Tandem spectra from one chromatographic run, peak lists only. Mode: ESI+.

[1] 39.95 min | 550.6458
70.034|14.0 91.056|15.2 119.085|100.0 135.080|13.4 157.104|13.4 160.126|11.7 207.101|25.7 285.110|11.1 298.350|28.1 325.115|16.4 330.996|14.0 349.228|11.7 375.211|11.1 399.058|11.7 419.182|59.1 420.191|40.9 429.219|11.1 431.310|12.9 459.217|11.1 478.684|11.7 482.258|11.1 496.321|15.2 503.447|14.0 519.693|11.1 525.351|12.9 531.395|11.1 547.391|13.4 547.463|11.7 548.634|12.9

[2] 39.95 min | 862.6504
252.272|4.6 256.266|2.3 264.268|43.9 265.272|8.0 282.280|10.1 490.497|2.6 502.497|20.3 503.501|5.7 504.510|3.9 520.510|100.0 521.511|48.4 522.516|9.0 538.523|3.7 553.261|8.2 554.253|2.6 682.556|2.7 683.565|2.9 844.618|9.1 845.619|4.3

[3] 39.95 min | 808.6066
97.106|8.3 120.029|7.3 146.980|38.6 156.077|7.0 163.152|6.7 173.133|6.4 184.074|100.0 185.080|22.0 235.171|6.4 246.240|6.7 264.274|11.2 310.931|6.4 331.278|8.6 361.275|14.1 362.291|13.7 365.230|6.4 445.332|6.7 446.344|8.6 479.355|7.0 584.245|6.7 603.537|10.9 604.550|6.7 624.508|9.3 625.515|23.3 626.539|8.9 626.585|7.7 627.519|8.0 629.633|7.3 697.516|6.7 742.365|6.7 742.547|6.7 747.494|13.4 749.511|36.4 750.505|15.3 751.512|7.3 806.563|7.0

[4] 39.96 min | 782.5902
104.104|3.4 119.081|3.1 125.001|6.1 146.982|20.9 164.007|2.8 184.032|3.2 184.073|100.0 185.076|7.8 185.134|3.0 206.058|3.0 213.162|2.8 221.151|2.8 226.954|2.8 269.231|6.2 301.213|2.8 332.325|3.0 335.258|11.3 339.282|2.7 361.273|5.9 362.281|7.2 373.216|2.5 388.298|2.7 421.319|4.2 441.293|3.7 510.183|3.1 577.519|5.9 599.499|10.0 600.506|5.2 600.576|3.2 623.555|3.2 723.494|12.3 724.222|2.7 724.504|3.4 725.503|5.1 757.539|2.8 780.580|6.5

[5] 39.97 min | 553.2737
283.260|2.4 298.345|2.4 419.183|9.3 420.183|3.4 550.628|100.0 551.631|49.9

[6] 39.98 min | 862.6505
264.268|41.3 265.271|7.2 282.279|5.1 490.495|3.9 502.499|14.3 503.501|7.4 504.511|3.1 520.509|100.0 521.512|32.2 522.513|7.7 523.523|2.0 553.258|6.5 844.612|4.4 845.632|3.0

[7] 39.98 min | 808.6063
45.975|7.8 47.989|6.8 108.089|7.8 146.981|39.0 148.097|6.2 164.987|7.8 184.073|100.0 185.077|6.2 185.137|6.5 257.236|6.8 262.244|7.8 264.268|9.1 282.286|8.1 330.283|6.8 361.277|22.7 387.297|11.7 392.314|6.5 437.184|6.8 446.337|10.7 466.235|6.2 504.259|6.5 504.342|6.2 506.391|6.2 524.311|8.4 537.500|6.8 553.269|9.1 554.343|6.2 625.514|39.9 626.518|21.8 628.612|15.3 741.561|7.8 742.533|10.4 743.535|8.1 749.512|28.6 750.504|16.6 752.485|6.5

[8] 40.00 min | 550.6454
119.086|100.0 120.090|16.5 133.064|17.4 136.084|18.3 155.065|16.5 170.091|16.5 195.006|24.3 238.097|20.0 239.123|16.5 240.848|17.4 259.114|16.5 263.134|19.1 284.298|24.3 285.113|20.0 298.345|18.3 307.105|22.6 326.119|21.7 327.140|17.4 384.366|19.1 402.265|16.5 405.153|20.0 418.052|18.3 419.186|63.5 420.188|37.4 421.241|16.5 480.217|19.1 531.369|17.4 536.620|17.4 537.450|18.3 540.561|18.3 546.909|18.3 548.065|17.4 548.305|24.3

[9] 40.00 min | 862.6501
252.270|2.6 264.268|55.7 265.271|13.0 282.280|6.4 283.283|3.2 490.496|2.4 491.508|3.8 502.499|14.9 503.502|6.7 520.509|100.0 521.512|41.3 522.516|9.6 553.254|3.9 844.609|6.7 845.619|4.4

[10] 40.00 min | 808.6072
95.083|5.7 121.100|4.6 146.982|22.4 147.008|5.2 162.097|4.1 164.011|4.3 175.111|4.1 184.074|100.0 185.073|12.8 203.180|4.8 211.092|4.3 264.268|10.2 276.237|4.3 361.278|11.7 361.346|4.8 392.307|4.6 441.309|5.4 483.267|4.3 520.373|4.3 524.311|4.6 528.323|5.0 603.525|7.0 621.475|5.2 622.487|4.3 625.520|18.3 626.523|15.2 665.610|6.1 673.512|4.6 742.557|8.0 745.471|4.8 747.480|4.6 749.512|27.8 750.508|14.3 751.509|9.8 804.556|5.2 806.567|7.0

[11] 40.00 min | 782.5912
86.099|2.6 104.052|2.4 125.001|3.1 146.982|12.5 184.074|100.0 185.075|4.8 203.177|2.2 233.169|2.0 333.144|2.9 334.144|3.3 335.255|2.4 361.272|6.0 387.282|2.3 392.287|3.8 469.370|2.6 553.270|2.8 599.503|3.9 723.491|8.8 724.484|2.6

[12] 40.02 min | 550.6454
119.083|31.5 129.992|27.4 133.063|45.2 134.069|31.5 263.133|30.1 278.154|31.5 298.346|27.4 311.295|28.8 325.114|34.2 342.973|32.9 343.223|27.4 344.252|26.0 348.362|26.0 419.184|100.0 420.182|26.0 429.243|32.9 432.359|26.0 487.818|27.4 502.372|35.6 513.272|30.1 547.320|26.0 547.425|28.8 548.438|21.9 548.494|21.9

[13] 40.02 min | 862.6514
256.262|2.4 264.269|54.6 265.271|11.7 282.280|4.1 283.278|2.3 490.496|4.5 491.506|2.6 502.500|13.8 503.502|8.5 504.512|2.1 520.509|100.0 521.511|46.6 522.512|6.2 538.519|3.9 553.256|3.5 844.617|4.9 845.615|4.5

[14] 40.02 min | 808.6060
86.096|4.5 111.055|5.5 131.080|4.5 146.981|34.8 163.147|4.7 184.073|100.0 185.077|12.6 203.190|5.2 265.003|5.5 265.275|5.0 270.236|7.1 286.215|5.0 303.172|5.5 361.276|21.3 362.272|11.1 366.302|5.0 468.275|5.5 526.298|4.7 526.344|4.7 598.599|4.7 604.542|9.5 621.480|7.6 623.504|5.0 624.505|5.2 625.520|23.9 626.514|9.0 627.522|5.0 665.579|5.5 684.515|4.7 740.573|5.2 742.539|6.4 744.527|5.7 749.506|23.0 750.509|14.0 805.615|5.0 806.571|6.4

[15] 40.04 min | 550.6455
119.085|69.1 120.085|19.6 122.124|22.7 129.055|20.6 133.070|22.7 185.131|22.7 226.254|21.6 298.359|18.6 299.361|22.7 308.115|22.7 319.828|22.7 325.118|51.6 375.249|19.6 392.736|19.6 419.187|100.0 420.192|17.5 451.757|23.7 458.254|21.6 477.315|25.8 479.755|20.6 490.333|21.6 497.229|19.6 547.491|26.8 547.793|23.7 548.484|20.6

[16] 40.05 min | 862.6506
264.268|41.8 265.271|5.8 266.278|2.1 282.279|11.5 490.493|3.0 491.499|2.7 502.497|18.4 503.497|6.5 504.505|3.7 520.508|100.0 521.511|41.1 522.518|6.0 523.517|2.1 538.518|2.9 539.515|2.2 682.546|2.6 844.619|4.2 845.621|2.6

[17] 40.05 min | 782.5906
112.122|2.5 124.998|4.1 128.144|2.4 137.139|2.3 140.991|2.4 146.981|14.5 164.006|3.6 164.990|3.5 183.159|2.3 184.073|100.0 185.076|7.0 197.228|2.1 269.221|3.5 273.179|2.0 333.148|2.2 333.271|3.0 343.139|2.0 361.277|10.4 362.274|3.5 363.284|3.1 387.282|4.0 420.327|2.5 499.906|2.0 524.385|2.1 577.514|3.0 579.295|2.4 599.508|6.1 601.505|2.8 721.485|2.4 722.508|2.1 723.494|9.8 724.492|6.1 725.504|3.1 726.551|3.1 780.587|2.5

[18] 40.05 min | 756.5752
58.997|3.0 105.068|5.5 125.135|4.0 126.133|3.0 129.066|3.1 146.107|3.3 146.982|27.5 147.118|3.3 164.990|3.1 184.073|100.0 185.076|5.8 238.152|3.2 337.270|3.9 361.112|3.0 361.278|13.4 362.279|9.1 363.286|4.5 364.298|3.5 392.298|7.5 393.304|4.1 478.334|4.2 502.327|2.8 515.469|2.8 549.510|3.2 551.510|6.4 570.537|3.1 573.477|7.6 574.485|5.9 612.548|6.6 613.559|2.8 695.463|3.1 697.489|12.1 698.477|4.4 728.041|4.0 753.521|3.9 754.547|3.7

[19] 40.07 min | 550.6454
119.086|37.5 133.065|21.2 195.092|24.0 201.108|18.3 226.957|20.2 285.115|26.9 294.307|21.2 295.314|18.3 298.109|18.3 298.347|46.1 306.022|23.1 320.049|22.1 325.115|22.1 361.188|24.0 394.883|22.1 419.179|100.0 420.195|37.5 503.322|19.2 537.643|21.2 537.768|18.3 545.337|19.2 547.451|15.4 548.430|19.2 549.123|15.4

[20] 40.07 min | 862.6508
256.263|2.7 264.269|47.6 265.271|9.1 266.277|2.2 282.278|5.4 283.280|2.4 490.497|2.4 502.497|17.3 503.502|6.6 504.508|3.5 505.524|2.1 520.509|100.0 521.512|41.0 522.514|6.5 538.518|2.9 553.248|2.1 844.619|5.8 845.626|5.2

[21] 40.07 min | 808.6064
71.039|6.2 109.100|6.2 146.982|54.0 147.985|5.9 166.011|5.9 184.073|100.0 185.076|11.9 187.090|6.2 226.948|9.2 231.175|5.9 265.279|6.8 280.263|8.6 294.942|5.9 361.275|17.5 362.276|6.8 362.352|7.4 363.274|7.1 419.325|6.8 420.311|6.5 465.235|9.8 469.305|6.2 489.238|6.2 504.344|6.5 603.534|7.4 621.513|6.5 625.516|23.1 626.527|16.0 628.612|9.8 684.641|7.7 741.591|7.1 742.536|15.4 747.520|11.9 749.510|24.9 750.512|18.4 751.511|10.1 806.553|7.1

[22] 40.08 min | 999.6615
553.257|100.0 554.260|41.1 555.266|10.8 556.281|2.6

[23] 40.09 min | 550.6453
119.086|53.7 120.090|40.3 193.082|32.8 213.107|28.4 298.349|53.7 299.226|28.4 307.111|43.3 325.117|53.7 419.185|100.0 420.191|25.4 448.345|32.8 472.804|29.9 508.321|29.9 531.452|31.3 534.885|31.3 547.357|25.4 547.425|29.9 548.102|26.9 548.382|29.9 548.623|34.3

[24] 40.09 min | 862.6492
211.205|2.4 252.265|3.9 256.258|2.7 264.268|53.0 265.272|12.8 282.278|4.4 490.500|5.0 502.498|16.0 503.498|9.3 504.509|3.9 520.509|100.0 521.510|29.1 522.514|9.2 523.523|4.9 538.517|2.1 539.525|2.4 844.613|4.6 845.621|3.2 846.618|3.8

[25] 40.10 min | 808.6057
100.850|6.8 124.995|6.5 146.981|40.3 147.116|6.5 158.964|5.8 161.134|6.2 163.149|6.8 164.011|7.7 184.073|100.0 185.076|10.5 203.186|8.6 244.164|6.2 263.265|7.7 264.267|8.0 265.224|8.0 265.269|9.2 285.218|6.8 335.205|6.2 361.274|21.5 387.282|7.1 443.275|6.5 446.338|8.9 449.297|6.2 469.363|7.7 479.341|6.5 513.322|6.2 603.530|9.2 623.502|6.5 625.514|30.5 626.519|27.1 725.566|6.2 742.545|9.8 749.505|36.3 750.503|25.9 805.944|6.5 806.573|15.7

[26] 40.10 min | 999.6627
553.256|100.0 554.261|34.5 555.263|11.0 641.486|3.1

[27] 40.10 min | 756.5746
120.963|3.0 122.102|3.2 124.933|2.9 146.981|27.5 147.116|3.7 163.149|3.7 164.008|7.2 174.099|4.3 184.073|100.0 185.078|3.4 194.979|3.0 203.175|6.2 211.141|3.3 226.956|5.3 287.236|5.6 307.235|6.0 311.215|3.0 311.256|4.2 337.270|4.2 345.271|3.6 347.032|3.3 361.275|7.6 362.285|11.0 363.284|3.4 393.295|10.8 399.161|3.7 441.243|3.2 469.378|3.6 551.500|4.9 573.493|12.9 574.497|6.0 613.572|3.2 695.496|3.3 697.479|14.8 698.482|8.6 753.507|4.2

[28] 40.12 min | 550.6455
119.085|53.7 151.046|56.1 271.234|46.4 298.328|46.4 298.373|46.4 325.119|100.0 376.390|46.4 393.371|46.4 406.346|46.4 419.184|92.7 423.267|46.4 464.446|48.8 475.375|53.7 489.361|46.4 490.430|51.2 536.574|46.4 547.074|61.0 547.391|39.0 547.507|58.5 548.448|41.5 548.540|46.4 548.596|61.0

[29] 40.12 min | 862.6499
247.234|2.5 252.266|3.0 264.268|44.8 265.272|13.9 282.278|7.8 490.499|3.7 502.499|16.3 503.502|5.3 504.511|4.3 520.509|100.0 521.511|43.3 522.517|9.0 538.523|3.4 844.617|6.6 845.618|4.1

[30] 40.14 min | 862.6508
163.061|2.7 252.270|4.1 264.268|44.3 265.273|8.9 282.278|4.6 490.496|2.4 491.505|2.3 502.497|15.8 503.497|7.0 504.509|3.0 520.508|100.0 521.511|36.3 522.514|6.6 538.515|3.5 682.564|3.2 844.610|8.4 845.625|2.2

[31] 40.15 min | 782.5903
111.917|2.5 125.002|2.4 133.096|2.8 135.112|3.1 146.981|17.2 164.992|2.2 169.166|2.2 175.105|2.4 182.780|2.8 183.806|2.3 184.074|100.0 185.077|7.1 203.070|2.6 203.179|3.3 226.948|3.8 253.154|2.4 304.226|2.4 329.247|2.3 334.219|2.5 337.108|2.2 338.099|2.3 338.242|2.7 339.239|2.6 340.345|2.4 361.272|10.0 362.277|4.4 387.287|2.6 469.377|2.6 522.342|4.1 578.531|3.1 599.501|7.0 600.513|3.9 601.499|3.8 721.492|2.6 723.492|13.7 725.512|3.1

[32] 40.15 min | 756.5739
105.078|2.7 107.083|2.6 109.102|2.4 117.074|3.5 120.107|2.5 124.999|2.4 129.030|2.6 143.097|2.9 146.981|22.1 162.955|2.8 165.049|2.4 184.073|100.0 185.075|3.9 188.141|2.8 227.121|2.5 273.199|3.2 313.205|2.8 337.100|2.8 338.280|2.7 361.271|9.7 362.265|3.6 363.285|2.8 393.297|3.2 551.496|3.3 551.546|2.5 552.508|4.2 573.488|6.3 574.479|5.4 575.489|2.7 666.487|2.6 695.504|3.3 697.479|6.8 698.471|2.6 700.500|3.3 752.512|3.0 754.564|3.8

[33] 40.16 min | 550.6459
142.983|38.0 166.124|40.0 167.068|38.0 221.047|38.0 242.173|38.0 263.126|66.0 283.263|42.0 298.270|48.0 298.354|44.0 299.344|66.0 325.112|50.0 329.218|44.0 419.187|48.0 531.419|46.0 547.365|28.0 547.652|28.0 548.358|100.0 548.427|26.0 548.473|36.0

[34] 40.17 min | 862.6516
252.268|2.4 256.263|2.0 264.268|48.0 265.270|9.7 282.279|10.4 502.497|14.8 503.500|5.0 504.509|2.3 520.508|100.0 521.511|47.6 522.517|9.0 538.517|4.3 682.560|2.5 683.576|2.7 844.615|4.3 845.617|2.3

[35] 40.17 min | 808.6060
115.071|7.3 146.981|53.7 184.073|100.0 185.078|7.9 252.266|7.0 264.277|6.7 279.153|6.2 282.287|6.7 361.225|5.9 361.272|18.8 362.277|8.5 362.935|5.9 363.281|5.6 365.143|5.9 383.283|5.9 420.328|7.0 438.236|7.0 446.335|12.3 470.360|5.9 477.306|6.7 525.309|8.8 545.452|5.9 604.543|7.3 621.484|14.1 625.520|30.8 626.513|8.5 628.522|8.5 739.566|5.9 742.576|6.2 744.544|5.9 747.487|6.7 749.512|58.1 750.509|25.2 750.739|7.0 751.502|8.8 806.564|6.7

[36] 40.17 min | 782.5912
117.973|2.4 131.080|2.4 146.981|37.4 147.990|2.5 163.151|2.7 164.007|2.4 174.070|2.6 184.073|100.0 185.080|3.1 191.174|2.6 205.194|2.7 206.060|2.5 226.952|2.5 240.105|2.7 284.258|2.4 336.345|2.5 337.101|3.3 338.298|2.4 361.276|7.1 363.284|4.0 387.292|3.8 388.300|2.7 389.295|4.7 420.329|3.2 421.321|3.1 440.215|2.5 450.300|3.2 467.257|2.6 469.352|2.5 488.415|2.5 577.516|4.1 578.528|2.5 599.505|7.1 600.510|4.3 723.495|10.0 724.486|8.4

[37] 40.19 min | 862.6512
252.269|2.2 264.269|38.0 265.271|10.5 266.276|2.1 282.279|4.9 502.497|13.0 503.503|6.7 520.507|100.0 521.512|34.5 522.515|7.4 538.517|4.0 682.562|2.1 844.605|6.8 845.617|2.4

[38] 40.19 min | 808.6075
117.095|7.1 124.999|7.7 146.981|52.6 164.993|7.4 173.122|6.9 183.822|5.7 183.903|7.1 184.073|100.0 185.079|8.3 226.953|5.7 262.243|6.3 263.230|5.7 263.262|6.0 264.266|8.3 287.242|5.7 361.280|17.1 362.281|12.0 366.299|10.0 371.105|5.7 387.289|7.7 446.356|5.7 514.741|6.3 603.541|8.3 604.538|11.4 624.496|9.7 625.511|24.0 626.520|13.7 628.618|6.0 742.529|9.4 747.500|9.1 749.508|47.7 750.509|14.9 750.725|6.6 751.513|11.4 805.556|9.4 806.560|14.0

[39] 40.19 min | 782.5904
127.118|2.0 131.084|2.2 145.103|2.2 146.824|2.1 146.981|16.8 184.074|100.0 185.077|2.2 185.129|2.0 310.276|2.4 313.249|2.6 332.292|2.0 333.129|2.1 337.107|4.8 339.275|2.1 361.271|5.5 388.294|3.4 467.246|2.4 469.370|3.9 470.367|2.3 471.344|2.0 484.316|2.4 577.524|4.2 599.502|8.0 600.508|2.2 601.508|4.5 723.493|12.7 724.488|5.4 725.431|2.0 725.496|2.0 756.636|2.0 780.574|3.8

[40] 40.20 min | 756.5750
87.050|3.5 99.053|3.1 103.042|3.7 110.106|3.1 119.085|3.2 120.963|3.4 130.076|3.2 146.981|24.0 161.127|3.5 164.992|5.9 171.096|3.4 171.115|3.1 184.073|100.0 203.177|5.6 226.949|5.3 269.220|5.0 361.273|22.6 361.316|3.8 362.281|9.4 363.287|3.7 392.288|3.2 392.338|3.7 418.296|3.4 469.371|4.5 470.373|5.0 496.325|3.8 573.482|5.1 574.486|4.1 619.500|3.2 693.905|3.2 695.514|7.9 697.483|12.5 698.474|4.0 699.479|3.7 717.476|4.3 754.589|4.1

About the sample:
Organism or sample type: Homo sapiens
Instrument: maXis
Study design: Sputum samples from people with cystic fibrosis are compared with samples from non-CF (healthy) individuals by LC-MS/MS on a maXis instrument. The design supports a comparison of disease groups.
Clinical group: cystic fibrosis
Method: maXis instrument, HPLC
Material: sputum
Title: CF sputum HPLC CF v non-CF maxis
Accession: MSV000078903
